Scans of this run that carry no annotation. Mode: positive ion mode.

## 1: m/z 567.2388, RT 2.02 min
- (59.0630 103)
- (441.1697 10)
- (485.2157 5)
- (507.3241 22)
- (509.3736 45)
- (523.1827 13)
- (526.2270 6)
- (526.2510 32)
- (532.4540 25)
- (549.3624 6)
- (549.4570 11)
- (567.2426 1000)

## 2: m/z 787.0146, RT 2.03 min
- (104.1064 22)
- (184.0752 82)
- (473.2625 178)
- (473.2914 28)
- (510.3554 48)
- (511.3566 39)
- (521.3464 29)
- (532.3373 1000)
- (533.3494 40)
- (727.2987 35)
- (787.0148 340)

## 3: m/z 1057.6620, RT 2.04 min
- (489.2401 23)
- (531.2744 41)
- (532.2836 49)
- (533.3647 11)
- (548.3128 254)
- (549.2946 14)
- (549.3204 12)
- (554.2694 16)
- (555.2700 10)
- (569.2342 477)
- (1057.6731 1000)

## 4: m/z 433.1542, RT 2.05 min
- (83.0504 6)
- (147.0203 23)
- (147.1161 33)
- (159.0802 6)
- (163.0169 7)
- (215.1449 19)
- (223.0527 44)
- (241.0580 7)
- (244.9977 39)
- (271.2061 23)
- (279.1134 43)
- (318.1952 8)
- (321.0304 124)
- (326.7110 7)
- (335.1789 49)
- (377.0923 290)
- (415.2552 8)
- (416.2146 24)
- (433.1561 1000)

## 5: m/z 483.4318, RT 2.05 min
- (89.0599 181)
- (90.0631 38)
- (133.0855 273)
- (134.0885 81)
- (177.1123 141)
- (178.1149 68)
- (195.1232 33)
- (239.1508 35)
- (240.1531 29)
- (283.1765 1000)
- (284.1797 917)
- (465.3771 22)
- (466.3832 615)

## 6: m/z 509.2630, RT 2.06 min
- (88.1139 108)
- (104.1068 191)
- (105.1118 45)
- (125.0011 68)
- (147.0184 62)
- (147.1127 62)
- (159.0792 112)
- (166.0673 34)
- (184.0744 81)
- (205.0367 40)
- (215.1480 61)
- (223.0531 472)
- (239.0451 45)
- (241.0661 40)
- (271.2048 132)
- (279.1073 93)
- (321.0232 214)
- (323.0366 199)
- (324.0392 39)
- (335.1921 36)
- (378.0969 64)
- (379.1001 304)
- (380.1057 390)
- (397.0675 350)
- (435.1678 107)
- (436.1449 91)
- (436.1697 188)
- (449.1493 46)
- (449.2520 72)
- (453.1233 1000)
- (453.1621 41)
- (479.1717 53)
- (491.2391 75)
- (491.4138 49)
- (492.2282 721)
- (492.2598 112)

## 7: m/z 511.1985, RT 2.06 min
- (86.0972 30)
- (104.1070 160)
- (105.1095 39)
- (124.9999 40)
- (184.0733 807)
- (185.0759 240)
- (258.1118 24)
- (328.2906 40)
- (434.2805 21)
- (455.1376 395)
- (493.3497 474)
- (511.2006 1000)

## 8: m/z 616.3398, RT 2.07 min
- (85.0792 12)
- (86.0723 159)
- (86.0988 18)
- (119.0855 8)
- (128.1146 8)
- (133.0677 10)
- (133.0897 6)
- (221.1319 11)
- (331.1632 16)
- (415.2654 7)
- (417.2438 7)
- (435.3795 11)
- (531.2755 21)
- (531.3666 16)
- (534.3298 12)
- (534.3510 17)
- (557.1823 68)
- (581.4164 17)
- (581.5168 26)
- (599.4678 13)
- (614.3899 18)
- (616.3462 1000)

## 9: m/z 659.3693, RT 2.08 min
- (87.0547 102)
- (128.1175 20)
- (129.1014 599)
- (129.1375 16)
- (133.0854 23)
- (171.1486 30)
- (319.1949 16)
- (339.2619 15)
- (459.2881 27)
- (460.2830 38)
- (553.2645 41)
- (599.4522 14)
- (642.4996 19)
- (659.3734 1000)

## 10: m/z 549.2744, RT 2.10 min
- (119.0856 335)
- (120.0889 136)
- (133.0645 82)
- (134.0679 34)
- (263.1282 102)
- (264.1322 84)
- (307.1189 36)
- (308.1230 32)
- (321.0294 38)
- (377.0929 105)
- (397.2025 57)
- (398.2059 142)
- (411.1820 29)
- (412.1854 80)
- (433.1549 57)
- (489.2187 166)
- (531.2786 41)
- (532.2805 1000)

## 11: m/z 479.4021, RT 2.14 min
- (59.0630 104)
- (88.1062 5)
- (88.1134 26)
- (102.1271 31)
- (103.1360 8)
- (139.0804 13)
- (299.1851 19)
- (339.2317 5)
- (359.2082 11)
- (378.2084 16)
- (415.3153 17)
- (435.2052 17)
- (443.3728 35)
- (444.3586 12)
- (461.3627 6)
- (479.4084 1000)

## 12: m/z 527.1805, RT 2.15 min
- (133.0879 13)
- (184.0740 10)
- (185.0773 8)
- (223.0503 9)
- (224.0525 9)
- (272.2003 9)
- (327.2032 21)
- (328.2043 19)
- (335.1742 8)
- (336.1764 10)
- (397.0627 8)
- (454.1277 56)
- (471.1130 54)
- (471.1469 11)
- (509.4114 12)
- (510.1923 364)
- (510.4078 42)
- (527.1751 1000)

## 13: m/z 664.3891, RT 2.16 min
- (105.0707 33)
- (119.0504 17)
- (184.0740 23)
- (219.1737 24)
- (259.1709 30)
- (265.1115 18)
- (295.1148 46)
- (517.2275 104)
- (527.3035 46)
- (535.2292 170)
- (591.2891 31)
- (591.3193 21)
- (647.3600 854)
- (664.3818 1000)

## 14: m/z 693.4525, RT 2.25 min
- (377.1977 32)
- (437.2089 8)
- (573.3436 8)
- (573.4200 246)
- (591.4253 9)
- (633.4318 213)
- (651.4374 21)
- (693.4588 1000)

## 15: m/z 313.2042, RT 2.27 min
- (91.0548 213)
- (149.0236 321)
- (205.0874 95)
- (295.1952 1000)
- (313.2056 121)

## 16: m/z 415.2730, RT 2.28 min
- (119.0855 71)
- (295.1947 1000)
- (296.2005 30)
- (313.2036 45)
- (355.2176 218)
- (355.2545 49)

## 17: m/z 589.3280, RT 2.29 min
- (59.0625 104)
- (311.2560 40)
- (531.2689 5)
- (589.3293 1000)

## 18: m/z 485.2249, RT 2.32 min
- (59.0618 14)
- (71.0587 7)
- (141.0674 7)
- (147.0166 15)
- (205.0403 23)
- (215.1508 16)
- (223.0529 113)
- (241.0606 12)
- (271.2072 37)
- (279.1181 73)
- (297.1273 16)
- (305.2257 16)
- (324.3265 103)
- (335.1767 33)
- (361.0901 10)
- (373.0909 36)
- (403.1935 7)
- (427.3931 76)
- (429.1599 343)
- (432.3586 25)
- (467.3639 12)
- (468.2119 8)
- (468.3484 8)
- (485.2224 1000)

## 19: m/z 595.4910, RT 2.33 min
- (167.0987 24)
- (169.1207 23)
- (185.1232 38)
- (263.2290 27)
- (279.2332 62)
- (305.2874 30)
- (317.1177 990)
- (317.1822 74)
- (317.2018 30)
- (375.3534 55)
- (391.3592 144)
- (405.3780 45)
- (417.3725 34)
- (421.3548 41)
- (421.3795 27)
- (429.3661 29)
- (435.3447 124)
- (435.3632 79)
- (447.3809 39)
- (449.3607 26)
- (453.2018 26)
- (463.3767 33)
- (535.1818 224)
- (535.2134 24)
- (535.3838 34)
- (541.4557 29)
- (541.4883 29)
- (542.4733 45)
- (546.3571 29)
- (559.4720 584)
- (560.4852 232)
- (577.4164 40)
- (577.4849 1000)
- (577.5359 70)
- (578.4801 91)
- (595.4938 947)

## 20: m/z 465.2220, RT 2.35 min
- (59.0627 43)
- (88.1173 25)
- (119.0882 45)
- (165.0346 39)
- (193.1076 24)
- (197.0644 21)
- (197.0737 59)
- (209.1353 63)
- (220.1252 376)
- (223.1461 216)
- (225.0652 52)
- (235.1468 838)
- (237.1634 139)
- (251.1523 28)
- (281.1009 36)
- (299.1239 45)
- (299.1402 23)
- (301.1343 57)
- (313.1405 135)
- (331.1453 1000)
- (331.2841 32)
- (361.2089 66)
- (405.2213 26)
- (405.2430 61)
- (429.3807 27)
- (448.3551 37)
- (465.2163 305)

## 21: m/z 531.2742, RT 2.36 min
- (119.0850 372)
- (133.0645 84)
- (135.0792 9)
- (235.1494 27)
- (243.1026 15)
- (253.1555 8)
- (263.1286 57)
- (279.1243 19)
- (307.1183 40)
- (397.2022 87)
- (411.1829 77)
- (472.3071 48)
- (531.2764 1000)

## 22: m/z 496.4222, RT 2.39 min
- (89.0601 81)
- (133.0853 137)
- (177.1100 91)
- (184.0737 17)
- (195.1226 21)
- (239.1483 23)
- (283.1760 693)
- (479.3958 235)
- (496.4241 1000)

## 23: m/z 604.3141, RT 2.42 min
- (104.1070 11)
- (321.2110 191)
- (322.2153 179)
- (441.3253 12)
- (487.2809 99)
- (546.3551 227)
- (604.3144 1000)

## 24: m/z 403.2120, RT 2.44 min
- (321.2114 774)
- (339.2309 35)
- (343.2031 212)
- (350.3097 16)
- (362.2330 60)
- (386.3379 27)
- (403.2165 1000)

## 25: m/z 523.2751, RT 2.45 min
- (59.0624 86)
- (88.1118 8)
- (235.1427 11)
- (237.1555 15)
- (321.2159 11)
- (331.1373 10)
- (403.2173 333)
- (463.1422 9)
- (463.1563 13)
- (463.2255 106)
- (463.2624 27)
- (463.3013 18)
- (465.2320 12)
- (469.4060 36)
- (487.4204 9)
- (501.3937 12)
- (505.3354 9)
- (505.4333 109)
- (521.6747 10)
- (523.2774 1000)

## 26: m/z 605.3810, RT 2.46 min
- (301.1405 529)
- (321.2097 175)
- (322.2132 267)
- (323.2123 123)
- (323.2319 38)
- (327.2293 1000)
- (442.3194 32)
- (487.2771 25)
- (488.2707 38)
- (488.2930 40)
- (547.3656 210)
- (587.4169 44)
- (603.3834 33)
- (603.4483 28)

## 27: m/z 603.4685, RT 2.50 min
- (321.2115 1000)
- (339.2271 45)
- (603.4684 933)

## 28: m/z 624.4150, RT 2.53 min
- (59.0618 127)
- (89.0645 6)
- (184.0697 27)
- (504.3240 14)
- (564.2316 29)
- (566.4617 7)
- (571.4747 7)
- (589.4922 52)
- (606.4695 15)
- (607.4832 61)
- (624.4139 1000)

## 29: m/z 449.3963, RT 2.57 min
- (59.0620 1000)
- (171.1505 68)
- (345.2182 97)
- (403.3454 105)
- (414.2801 106)
- (431.3501 397)

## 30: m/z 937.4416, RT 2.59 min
- (301.1408 353)
- (659.2883 923)
- (937.4421 1000)

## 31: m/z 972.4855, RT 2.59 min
- (525.1816 20)
- (581.2453 139)
- (637.3061 1000)
- (638.3133 128)
- (654.3324 348)
- (655.3380 38)
- (972.4848 320)

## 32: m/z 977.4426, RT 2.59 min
- (659.2867 1000)
- (660.2911 125)
- (977.4354 958)

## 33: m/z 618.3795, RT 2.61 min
- (88.0764 9)
- (88.1124 187)
- (119.0836 8)
- (119.0913 5)
- (263.1203 6)
- (337.2322 7)
- (338.2408 10)
- (339.2624 12)
- (451.2524 5)
- (531.2794 64)
- (618.3815 1000)

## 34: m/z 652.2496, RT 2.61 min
- (184.0735 63)
- (321.2225 27)
- (322.2174 71)
- (570.2191 31)
- (579.1959 32)
- (579.2371 131)
- (592.3973 24)
- (635.2908 1000)
- (637.3032 50)
- (643.3353 25)

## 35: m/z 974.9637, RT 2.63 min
- (581.2418 156)
- (582.2442 20)
- (637.3075 1000)
- (638.3096 181)
- (639.3129 50)
- (640.3137 28)
- (654.3336 227)
- (655.3389 29)
- (659.2874 724)
- (660.2869 83)
- (966.4462 39)
- (974.9658 835)

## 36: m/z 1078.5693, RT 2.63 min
- (119.0854 32)
- (397.2081 32)
- (411.1839 23)
- (531.2744 1000)
- (548.3016 121)
- (659.2813 21)
- (660.2872 29)
- (1078.5754 545)

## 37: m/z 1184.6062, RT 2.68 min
- (119.0854 20)
- (397.2025 53)
- (411.1828 27)
- (531.2767 1000)
- (548.3005 106)
- (637.3068 146)
- (654.3345 67)
- (1184.6088 673)

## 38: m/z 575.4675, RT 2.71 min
- (119.0861 18)
- (149.0220 305)
- (150.0269 111)
- (171.1046 14)
- (205.0840 213)
- (206.0883 101)
- (265.2035 19)
- (269.2203 16)
- (279.1586 358)
- (279.2368 16)
- (280.1632 400)
- (291.2309 47)
- (305.2438 16)
- (377.0934 24)
- (389.3443 69)
- (397.2001 16)
- (403.3612 146)
- (433.1415 27)
- (445.3350 17)
- (455.1491 14)
- (459.3844 21)
- (461.3654 84)
- (475.3913 46)
- (515.2093 43)
- (515.2963 15)
- (515.3359 28)
- (531.1999 15)
- (531.2681 38)
- (531.2890 21)
- (539.4337 43)
- (539.4557 27)
- (539.4646 25)
- (543.3899 27)
- (557.4322 50)
- (557.4642 332)
- (575.4727 1000)

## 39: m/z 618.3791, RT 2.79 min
- (88.0754 11)
- (88.1124 283)
- (119.0846 8)
- (339.2515 6)
- (397.2050 7)
- (411.1883 6)
- (531.2790 55)
- (618.3774 1000)

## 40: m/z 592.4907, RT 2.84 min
- (171.1006 21)
- (279.2323 45)
- (321.0303 74)
- (377.0934 469)
- (389.3422 23)
- (403.3596 63)
- (433.1559 1000)
- (461.3653 34)
- (463.3433 25)
- (475.3751 40)
- (539.4362 34)
- (539.4624 64)
- (557.4592 482)
- (575.2938 111)
- (575.4688 532)
- (592.4935 210)

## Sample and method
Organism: Homo sapiens
Clinical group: Pre-diabetic
Method: reversed-phase LC-MS QTOF positive mode
Material: plasma
Neuropathy: Neuropathy
Data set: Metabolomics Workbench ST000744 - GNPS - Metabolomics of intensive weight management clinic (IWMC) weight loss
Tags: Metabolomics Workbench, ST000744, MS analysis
